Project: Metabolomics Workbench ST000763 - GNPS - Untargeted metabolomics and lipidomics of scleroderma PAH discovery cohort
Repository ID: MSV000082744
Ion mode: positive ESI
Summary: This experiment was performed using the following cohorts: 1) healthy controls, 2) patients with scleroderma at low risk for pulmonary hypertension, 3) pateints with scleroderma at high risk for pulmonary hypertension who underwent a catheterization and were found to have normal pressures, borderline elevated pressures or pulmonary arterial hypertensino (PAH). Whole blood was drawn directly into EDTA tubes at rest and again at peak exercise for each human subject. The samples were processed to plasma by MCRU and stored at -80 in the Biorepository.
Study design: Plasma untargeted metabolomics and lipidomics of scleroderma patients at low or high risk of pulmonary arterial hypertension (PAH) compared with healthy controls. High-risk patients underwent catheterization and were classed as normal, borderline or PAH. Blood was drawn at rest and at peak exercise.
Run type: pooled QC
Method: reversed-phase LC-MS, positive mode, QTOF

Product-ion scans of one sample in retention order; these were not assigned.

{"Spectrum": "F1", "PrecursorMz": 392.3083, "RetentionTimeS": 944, "peaks": [[149.0235,999],[150.0269,494],[167.0343,120],[168.0373,62],[280.1625,68]]}

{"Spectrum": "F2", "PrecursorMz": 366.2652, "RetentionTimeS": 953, "peaks": [[88.1133,470],[201.0459,111],[223.1074,48],[279.0940,999]]}

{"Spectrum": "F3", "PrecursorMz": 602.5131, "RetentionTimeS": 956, "peaks": [[88.0763,75],[88.1137,358],[525.2217,25],[602.5057,999]]}

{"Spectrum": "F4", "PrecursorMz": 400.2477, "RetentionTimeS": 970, "peaks": [[74.0978,106],[88.0773,139],[88.1136,999],[271.1562,49],[339.9724,137],[400.2492,635]]}

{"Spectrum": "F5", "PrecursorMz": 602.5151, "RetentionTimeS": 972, "peaks": [[88.0778,229],[88.1134,999],[511.1974,44],[525.2097,75],[525.2327,137],[537.2523,49],[555.2715,59]]}

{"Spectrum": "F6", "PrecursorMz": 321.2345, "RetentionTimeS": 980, "peaks": [[84.0829,165],[88.1137,223],[104.9918,169],[128.9526,179],[156.9709,999],[157.0261,360],[196.1100,282],[217.0260,487],[238.1241,222],[238.1548,787],[242.9712,471],[260.9569,313],[260.9820,453],[261.0306,186],[262.9805,431],[263.0068,163],[279.1750,168],[279.2075,420]]}

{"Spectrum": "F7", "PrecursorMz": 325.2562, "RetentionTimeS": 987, "peaks": [[84.0836,141],[88.1132,999],[127.0859,183],[181.0610,143],[182.0742,103],[222.9735,189],[223.1087,326],[224.1054,163],[224.1397,110],[238.1537,196],[242.1837,147],[264.9878,379],[265.0071,120],[266.1506,125],[283.1697,89],[308.1800,104],[308.2006,104],[325.2574,899]]}

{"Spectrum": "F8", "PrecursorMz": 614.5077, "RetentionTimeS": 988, "peaks": [[83.0883,102],[100.1129,999],[239.1443,45],[252.9924,61],[266.9998,183],[281.0138,386],[295.0301,115],[295.0475,55],[341.2877,41],[341.3099,41],[549.3318,150],[551.3095,68],[563.3417,425],[579.3746,578],[579.5694,62],[596.3918,102],[597.3824,110],[597.4548,133]]}

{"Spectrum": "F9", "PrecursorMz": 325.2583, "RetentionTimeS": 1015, "peaks": [[88.1131,999],[127.0866,56],[181.0587,55],[220.9770,104],[221.0064,73],[222.9757,190],[223.1071,295],[224.1033,129],[224.1407,98],[224.1713,62],[238.1592,216],[240.1671,51],[242.1856,160],[264.9884,408],[265.0345,54],[265.9866,54],[283.1677,256],[308.1637,72]]}

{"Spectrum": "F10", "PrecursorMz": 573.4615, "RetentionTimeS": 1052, "peaks": [[59.0637,229],[252.9817,14],[453.1991,12],[573.4670,999]]}

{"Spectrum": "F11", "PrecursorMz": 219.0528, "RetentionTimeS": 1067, "peaks": [[54.9890,61],[98.9760,999],[158.9969,208],[159.0334,312],[200.9259,53]]}

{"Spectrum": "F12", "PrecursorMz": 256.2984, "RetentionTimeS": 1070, "peaks": [[59.0526,36],[84.0820,86],[85.0413,61],[89.0612,42],[105.0344,169],[127.0870,208],[133.0855,46],[155.0801,37],[163.0759,489],[173.1270,58],[197.0905,46],[214.1557,132],[239.1413,838],[256.3000,999]]}

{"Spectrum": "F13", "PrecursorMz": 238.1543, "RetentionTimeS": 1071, "peaks": [[56.9665,39],[84.0830,224],[84.0907,47],[88.1135,728],[112.0534,240],[136.9231,135],[136.9281,40],[154.0596,64],[154.0741,112],[154.0967,149],[155.0805,85],[175.0993,91],[192.1021,48],[196.1115,90],[196.1417,462],[196.9247,48],[221.1564,357],[238.1558,999]]}

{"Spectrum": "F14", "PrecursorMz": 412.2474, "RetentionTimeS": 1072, "peaks": [[83.0886,73],[88.1112,43],[100.1131,999],[325.2215,42],[351.9825,55],[412.2447,980]]}

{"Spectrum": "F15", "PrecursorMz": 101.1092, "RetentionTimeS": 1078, "peaks": [[54.0468,18],[55.0573,138],[56.0609,188],[59.0631,287],[60.0462,19],[83.0881,27],[84.0909,301],[101.1107,999]]}

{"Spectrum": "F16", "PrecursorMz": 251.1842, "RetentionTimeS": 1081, "peaks": [[101.1211,46],[121.0299,82],[149.0222,999],[149.0658,56],[168.1072,59],[177.0550,175],[209.1359,66],[233.1200,44]]}

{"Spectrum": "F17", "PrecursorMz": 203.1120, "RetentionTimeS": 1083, "peaks": [[82.9984,963],[83.0099,282],[88.0844,71],[101.0066,483],[101.9842,77],[143.0223,371],[143.0569,999],[190.0437,140],[203.1155,216]]}

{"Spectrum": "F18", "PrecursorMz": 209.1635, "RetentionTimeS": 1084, "peaks": [[59.0614,29],[59.0670,140],[84.0433,88],[84.0828,79],[88.1137,95],[122.0708,42],[125.0736,622],[125.0922,199],[149.0224,76],[149.0403,117],[151.0719,71],[152.0998,47],[166.1392,74],[167.0820,124],[167.1187,254],[167.1340,74],[179.0914,77],[209.1659,999]]}

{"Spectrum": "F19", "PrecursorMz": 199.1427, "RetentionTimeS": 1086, "peaks": [[54.9873,102],[56.9671,110],[57.9349,282],[97.9934,284],[98.9605,238],[98.9764,986],[113.9887,209],[116.9474,165],[126.9648,74],[139.0897,103],[142.0899,78],[156.8926,109],[157.0968,82],[157.1349,55],[157.9743,620],[158.0139,456],[180.9786,117],[199.1436,999]]}

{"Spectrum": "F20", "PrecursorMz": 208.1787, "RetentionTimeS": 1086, "peaks": [[79.0565,54],[121.0702,232],[124.0868,447],[149.0591,147],[149.0698,73],[149.1112,110],[166.1002,155],[166.1384,569],[208.1809,999]]}

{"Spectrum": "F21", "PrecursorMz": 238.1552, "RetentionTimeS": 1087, "peaks": [[84.0818,247],[88.1156,38],[95.0234,20],[98.9751,60],[112.0533,64],[136.9184,410],[154.0636,75],[154.0995,50],[158.1148,51],[177.9511,315],[196.1180,189],[196.1353,57],[196.1502,94],[196.9219,312],[203.1538,87],[238.1535,999]]}

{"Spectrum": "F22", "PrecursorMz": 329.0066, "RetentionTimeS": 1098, "peaks": [[80.9729,69],[98.9850,999],[174.9940,312],[176.9900,235],[251.0053,59],[252.9965,263],[329.0067,900]]}

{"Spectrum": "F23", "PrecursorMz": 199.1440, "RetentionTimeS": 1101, "peaks": [[57.9376,298],[74.0987,59],[85.9403,178],[97.9882,190],[98.9618,252],[98.9762,999],[113.9842,196],[116.9503,323],[121.0941,76],[126.9742,78],[129.0974,105],[138.9650,190],[140.0020,54],[157.0954,639],[157.9770,930],[158.0115,901],[180.9774,103],[199.1475,719]]}

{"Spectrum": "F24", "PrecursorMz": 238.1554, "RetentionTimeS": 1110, "peaks": [[84.0821,153],[88.1163,81],[98.9773,157],[113.0337,66],[136.9228,98],[137.0368,62],[152.9308,218],[154.0606,77],[154.0998,62],[155.0833,85],[159.0404,62],[196.1065,160],[196.1419,317],[196.9175,148],[196.9287,56],[221.1434,92],[221.1595,101],[238.1533,999]]}
